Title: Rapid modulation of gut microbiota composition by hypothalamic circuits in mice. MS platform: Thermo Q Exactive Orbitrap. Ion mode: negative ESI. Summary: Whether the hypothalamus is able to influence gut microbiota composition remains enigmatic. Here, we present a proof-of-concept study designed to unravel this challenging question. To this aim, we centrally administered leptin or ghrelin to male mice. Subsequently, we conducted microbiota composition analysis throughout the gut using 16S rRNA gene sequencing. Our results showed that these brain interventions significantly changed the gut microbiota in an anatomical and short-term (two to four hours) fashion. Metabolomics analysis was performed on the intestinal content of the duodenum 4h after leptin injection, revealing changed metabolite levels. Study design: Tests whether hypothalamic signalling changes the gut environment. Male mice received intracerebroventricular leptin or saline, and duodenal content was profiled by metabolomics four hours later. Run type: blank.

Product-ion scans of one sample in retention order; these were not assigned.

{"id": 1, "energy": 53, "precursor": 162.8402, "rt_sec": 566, "m_z": [61.9883, 91.9902, 118.9941, 162.8405], "rel_int": [1, 1, 1, 100]}

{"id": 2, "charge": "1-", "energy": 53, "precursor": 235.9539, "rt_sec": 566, "m_z": [61.9883], "rel_int": [100]}

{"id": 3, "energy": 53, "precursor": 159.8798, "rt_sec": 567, "m_z": [57.9899, 61.9884, 91.9886, 91.9935, 141.8692, 159.8801], "rel_int": [3, 100, 8, 8, 59, 44]}

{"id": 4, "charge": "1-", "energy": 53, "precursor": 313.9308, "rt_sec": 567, "m_z": [61.9884, 67.0658, 91.9888, 138.9984, 239.8863, 240.2068, 277.8782], "rel_int": [100, 1, 2, 1, 2, 2, 4]}

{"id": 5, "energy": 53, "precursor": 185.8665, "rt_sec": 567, "m_z": [61.9883, 73.9341, 91.9898, 94.9146, 139.8743, 139.9040, 157.8848, 185.8666], "rel_int": [100, 4, 14, 5, 57, 7, 33, 8]}

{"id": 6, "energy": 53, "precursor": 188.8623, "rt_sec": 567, "m_z": [59.9250, 61.9884, 62.9856, 91.9901, 142.8698, 143.8668, 149.9989, 160.8802, 174.0065, 188.8625], "rel_int": [5, 100, 8, 7, 25, 7, 7, 22, 6, 7]}

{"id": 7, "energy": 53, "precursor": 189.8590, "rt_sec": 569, "m_z": [61.9883, 143.8665, 161.8771, 189.8590], "rel_int": [100, 67, 48, 7]}

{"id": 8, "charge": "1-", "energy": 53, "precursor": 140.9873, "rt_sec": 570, "m_z": [68.9958, 76.9703, 91.9902, 138.8854], "rel_int": [100, 43, 36, 21]}

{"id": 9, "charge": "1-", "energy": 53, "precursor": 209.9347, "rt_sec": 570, "m_z": [57.0710, 91.9929, 109.9937, 155.9485], "rel_int": [19, 35, 21, 100]}

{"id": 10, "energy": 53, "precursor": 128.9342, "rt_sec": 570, "m_z": [54.6099, 62.8708, 76.2686, 77.1458, 83.6532, 84.9438, 86.6824, 91.9886, 91.9937], "rel_int": [8, 9, 11, 10, 10, 100, 12, 21, 16]}

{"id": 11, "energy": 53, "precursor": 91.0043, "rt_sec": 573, "m_z": [62.0396, 63.3651, 70.2292], "rel_int": [88, 84, 100]}

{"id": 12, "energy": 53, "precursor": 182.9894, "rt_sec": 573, "m_z": [68.9958, 112.9872], "rel_int": [100, 27]}

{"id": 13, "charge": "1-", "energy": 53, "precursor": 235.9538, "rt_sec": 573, "m_z": [61.9884, 62.9854, 91.9888, 92.1189, 103.9946, 120.8326, 230.1064], "rel_int": [100, 3, 2, 2, 2, 2, 2]}

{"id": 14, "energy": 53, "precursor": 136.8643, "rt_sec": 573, "m_z": [51.9261, 65.9987, 66.0210, 79.9578, 91.9889, 91.9937, 93.0354, 136.8641], "rel_int": [5, 6, 6, 6, 6, 10, 8, 100]}

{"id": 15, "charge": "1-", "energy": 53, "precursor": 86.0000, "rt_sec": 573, "m_z": [51.0672, 86.0002], "rel_int": [7, 100]}

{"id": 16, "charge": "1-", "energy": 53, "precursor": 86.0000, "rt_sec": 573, "m_z": [58.9624, 66.8609, 74.9355], "rel_int": [98, 100, 90]}

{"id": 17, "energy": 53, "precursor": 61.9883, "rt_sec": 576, "m_z": [61.9884], "rel_int": [100]}

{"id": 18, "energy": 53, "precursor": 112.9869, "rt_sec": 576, "m_z": [68.9959, 112.9871], "rel_int": [100, 4]}

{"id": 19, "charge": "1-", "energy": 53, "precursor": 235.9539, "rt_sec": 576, "m_z": [61.9883, 63.9928, 91.9915, 106.9370], "rel_int": [100, 6, 2, 2]}

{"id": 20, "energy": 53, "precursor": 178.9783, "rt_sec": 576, "m_z": [52.9637, 62.0333, 72.0564, 84.9912], "rel_int": [6, 9, 7, 100]}

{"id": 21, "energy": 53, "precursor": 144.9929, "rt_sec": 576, "m_z": [53.9586, 78.9664, 80.9962, 98.9733, 115.9223], "rel_int": [18, 44, 100, 21, 25]}

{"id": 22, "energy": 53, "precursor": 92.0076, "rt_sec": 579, "m_z": [53.5703], "rel_int": [100]}

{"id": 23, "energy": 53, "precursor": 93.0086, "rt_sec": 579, "m_z": [65.0146, 65.9986, 80.0003, 93.0106], "rel_int": [57, 69, 49, 100]}

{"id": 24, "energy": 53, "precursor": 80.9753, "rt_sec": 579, "m_z": [51.6024, 60.5955, 69.7217], "rel_int": [89, 100, 92]}

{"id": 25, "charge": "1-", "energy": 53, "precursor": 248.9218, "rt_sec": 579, "m_z": [55.9074, 61.9884, 91.9912, 99.9267, 103.8588, 116.9302], "rel_int": [10, 26, 18, 100, 10, 13]}

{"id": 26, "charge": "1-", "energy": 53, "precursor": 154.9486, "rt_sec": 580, "m_z": [67.0819, 76.9704, 91.9910, 151.0282, 154.9489], "rel_int": [5, 14, 16, 6, 100]}

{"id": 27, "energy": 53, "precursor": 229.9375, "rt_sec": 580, "m_z": [64.9106, 68.9959, 69.9994, 71.9491, 87.0098, 91.9911, 97.9325, 108.9431, 112.9872, 113.9905], "rel_int": [5, 100, 27, 6, 6, 11, 28, 6, 19, 19]}

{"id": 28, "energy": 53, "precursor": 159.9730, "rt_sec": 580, "m_z": [57.0144, 61.9883, 63.9195, 64.0620, 91.9899], "rel_int": [3, 100, 3, 4, 4]}

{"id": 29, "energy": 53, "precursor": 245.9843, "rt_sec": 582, "m_z": [61.9884, 68.9959], "rel_int": [100, 2]}

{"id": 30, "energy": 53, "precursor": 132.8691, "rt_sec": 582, "m_z": [56.0213, 66.9518, 68.9959, 71.9868, 91.9913, 112.9873, 132.8693], "rel_int": [2, 2, 23, 2, 5, 4, 100]}

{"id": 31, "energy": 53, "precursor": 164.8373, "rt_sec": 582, "m_z": [54.0643, 90.1195, 96.9618, 115.9947, 164.8375], "rel_int": [8, 11, 14, 13, 100]}

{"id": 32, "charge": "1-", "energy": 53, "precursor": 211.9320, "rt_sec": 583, "m_z": [55.1494, 70.7328, 87.0584, 91.9901, 100.4180, 101.2468, 107.3354, 155.9491], "rel_int": [28, 30, 31, 100, 42, 38, 37, 47]}

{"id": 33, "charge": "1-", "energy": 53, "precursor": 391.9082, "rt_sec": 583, "m_z": [52.9432, 61.9884, 121.1393, 214.9150, 245.1946, 274.8812], "rel_int": [4, 100, 4, 6, 5, 40]}

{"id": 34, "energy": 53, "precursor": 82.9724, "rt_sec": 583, "m_z": [52.0221, 55.7447, 57.2008, 76.2144, 78.9036], "rel_int": [97, 100, 82, 97, 94]}

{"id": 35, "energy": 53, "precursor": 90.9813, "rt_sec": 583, "m_z": [50.8269, 61.5838], "rel_int": [95, 100]}

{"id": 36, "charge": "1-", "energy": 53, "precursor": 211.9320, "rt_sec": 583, "m_z": [53.5599, 54.0625, 61.8788, 61.9884, 62.4432, 67.2862, 83.4069, 91.9914, 130.3927], "rel_int": [34, 35, 32, 35, 34, 42, 42, 100, 49]}

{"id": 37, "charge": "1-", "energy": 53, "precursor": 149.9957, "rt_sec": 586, "m_z": [67.1220, 68.4000, 79.6619, 91.9889, 91.9936, 95.6746, 98.8466, 149.9955], "rel_int": [36, 42, 40, 63, 72, 36, 38, 100]}

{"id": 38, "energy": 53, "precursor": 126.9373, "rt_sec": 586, "m_z": [71.2624, 75.5330, 82.9467, 86.6947, 91.9932, 95.1744, 105.4864], "rel_int": [5, 5, 100, 7, 7, 6, 6]}

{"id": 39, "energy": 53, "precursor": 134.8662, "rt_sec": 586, "m_z": [74.9548, 88.0859, 134.8669], "rel_int": [2, 2, 100]}

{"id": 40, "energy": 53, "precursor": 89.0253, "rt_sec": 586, "m_z": [66.9902, 66.9937, 76.0003, 89.0251], "rel_int": [10, 8, 8, 100]}

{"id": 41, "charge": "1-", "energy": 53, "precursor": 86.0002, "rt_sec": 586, "m_z": [52.4087, 65.1060, 65.4794], "rel_int": [84, 83, 100]}

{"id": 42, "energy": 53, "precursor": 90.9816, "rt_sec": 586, "m_z": [51.1837, 56.4462, 56.5213, 64.7429, 70.9569, 73.4169, 77.1985], "rel_int": [91, 83, 96, 92, 91, 100, 100]}

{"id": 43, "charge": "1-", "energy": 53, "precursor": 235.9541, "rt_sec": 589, "m_z": [61.9884], "rel_int": [100]}

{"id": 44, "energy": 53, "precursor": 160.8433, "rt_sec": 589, "m_z": [52.5246, 61.9884, 63.1517, 64.4477, 70.3864, 72.6823, 91.9911, 146.2859, 160.8435], "rel_int": [1, 2, 1, 1, 1, 1, 2, 1, 100]}

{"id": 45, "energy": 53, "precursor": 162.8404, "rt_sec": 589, "m_z": [61.9885, 64.9341, 91.9905, 118.9938, 162.8406], "rel_int": [2, 1, 2, 3, 100]}

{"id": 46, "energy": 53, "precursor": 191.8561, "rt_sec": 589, "m_z": [61.9884, 92.9995, 118.0748, 145.8638, 163.8744], "rel_int": [100, 8, 8, 62, 39]}

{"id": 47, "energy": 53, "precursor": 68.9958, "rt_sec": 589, "m_z": [64.7013], "rel_int": [100]}

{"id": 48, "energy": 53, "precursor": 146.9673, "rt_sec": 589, "m_z": [61.9885, 87.9260, 91.9912, 144.1864], "rel_int": [100, 5, 6, 3]}

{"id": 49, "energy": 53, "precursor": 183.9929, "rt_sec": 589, "m_z": [68.9959, 69.9993, 92.0520, 92.8654, 112.9872, 113.9903, 137.9069], "rel_int": [100, 49, 7, 7, 16, 24, 14]}

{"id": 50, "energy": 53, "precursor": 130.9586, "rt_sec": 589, "m_z": [59.1770, 62.6255, 64.4972, 86.9408], "rel_int": [40, 46, 54, 100]}

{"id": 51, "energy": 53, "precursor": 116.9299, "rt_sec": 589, "m_z": [57.6454, 65.5856, 66.3657, 73.0297, 74.7898, 81.6826, 99.9269, 102.4955, 108.8098, 116.9301], "rel_int": [4, 6, 5, 9, 5, 5, 100, 6, 6, 51]}

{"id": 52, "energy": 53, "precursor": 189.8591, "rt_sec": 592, "m_z": [58.9403, 61.9884, 75.0132, 91.9919, 99.0556, 127.0785, 143.8665, 161.8773, 172.0715, 189.8589], "rel_int": [4, 100, 15, 12, 12, 21, 62, 46, 20, 11]}

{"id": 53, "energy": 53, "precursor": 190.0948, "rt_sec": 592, "m_z": [61.9885, 75.0135, 91.9930, 99.0565, 127.0787, 139.1791, 143.8663, 161.8774, 172.0717, 190.0947], "rel_int": [100, 16, 8, 14, 30, 7, 59, 46, 30, 47]}

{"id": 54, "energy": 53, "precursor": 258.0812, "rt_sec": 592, "m_z": [75.0133, 91.9920, 121.9589, 127.0782, 172.0717, 190.0948, 196.8123, 213.8313, 220.0723, 246.7779], "rel_int": [34, 53, 29, 49, 40, 100, 27, 26, 27, 23]}

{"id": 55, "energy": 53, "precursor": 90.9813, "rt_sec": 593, "m_z": [50.4539, 53.7923, 58.8977, 64.4758, 82.4071], "rel_int": [100, 82, 90, 87, 89]}

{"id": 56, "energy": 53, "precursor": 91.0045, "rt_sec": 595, "m_z": [51.4519, 52.1998, 52.9761, 53.8759, 66.3772, 66.4476, 67.4242, 73.0770, 75.4653], "rel_int": [57, 64, 68, 62, 67, 73, 72, 81, 100]}

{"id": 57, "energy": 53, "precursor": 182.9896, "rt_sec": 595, "m_z": [68.9959, 112.9872], "rel_int": [100, 27]}

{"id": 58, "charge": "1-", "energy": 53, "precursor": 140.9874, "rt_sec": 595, "m_z": [68.9959, 76.9705, 91.9930, 94.9814], "rel_int": [100, 60, 32, 28]}

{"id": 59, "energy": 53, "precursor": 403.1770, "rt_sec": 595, "m_z": [75.0131, 99.0558, 114.0751, 127.0787, 172.0723, 172.0845, 190.0950, 212.0770, 309.7061, 403.1766], "rel_int": [42, 41, 33, 66, 57, 10, 100, 30, 11, 82]}

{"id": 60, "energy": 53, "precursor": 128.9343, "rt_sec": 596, "m_z": [62.0115, 70.0850, 84.9436, 91.9900], "rel_int": [9, 9, 100, 28]}
